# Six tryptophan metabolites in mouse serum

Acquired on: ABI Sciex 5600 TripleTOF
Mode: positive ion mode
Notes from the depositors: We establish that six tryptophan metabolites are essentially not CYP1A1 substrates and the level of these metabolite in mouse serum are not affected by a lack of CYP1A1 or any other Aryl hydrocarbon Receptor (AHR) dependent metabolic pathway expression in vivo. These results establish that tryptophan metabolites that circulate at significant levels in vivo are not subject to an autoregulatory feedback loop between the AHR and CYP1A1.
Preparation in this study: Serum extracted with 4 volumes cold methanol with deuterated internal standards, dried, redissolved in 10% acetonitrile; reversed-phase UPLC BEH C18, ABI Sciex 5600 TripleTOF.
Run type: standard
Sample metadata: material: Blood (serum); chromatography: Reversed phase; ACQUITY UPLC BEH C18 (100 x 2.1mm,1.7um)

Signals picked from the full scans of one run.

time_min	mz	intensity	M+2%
0.22	155.0015	4.1e1	-
0.22	114.9838	4.0e1	-
0.26	312.8372	7.3e1	-
0.26	110.0596	4.8e1	-
0.26	284.8330	4.8e1	-
0.26	193.1220	3.7e1	-
0.30	310.1144	1.0e2	-
0.30	336.1269	7.1e1	-
0.30	332.2813	6.2e1	-
0.30	292.1011	5.3e1	-
0.30	393.8213	5.2e1	-
0.30	237.8679	5.0e1	-
0.30	161.0104	4.4e1	-
0.39	145.4243	4.2e1	-
0.43	270.8885	5.8e1	-
0.43	241.2528	4.5e1	-
0.43	103.9566	3.3e1	-
0.48	143.0337	4.2e1	-
0.48	123.0806	4.2e1	-
0.48	69.0123	4.0e1	-
0.52	204.0988	9.6e1	-
0.52	285.8797	9.5e1	-
0.52	235.1688	8.9e1	-
0.52	273.1679	8.2e1	-
0.52	186.9796	8.0e1	-
0.52	175.9765	7.7e1	-
0.52	144.9589	5.1e1	-
0.52	132.9032	4.5e1	-
0.52	77.3429	3.9e1	-
0.56	194.1175	3.5e2	-
0.56	122.9633	2.4e2	-
0.56	193.9200	2.3e2	-
0.56	241.8859	1.8e2	-
0.56	363.7886	9.4e1	-
0.56	256.0784	9.0e1	-
0.56	155.9704	8.8e1	-
0.56	138.9705	8.3e1	-
0.56	259.8905	7.4e1	-
0.56	288.9165	7.2e1	-
0.56	225.9138	6.9e1	-
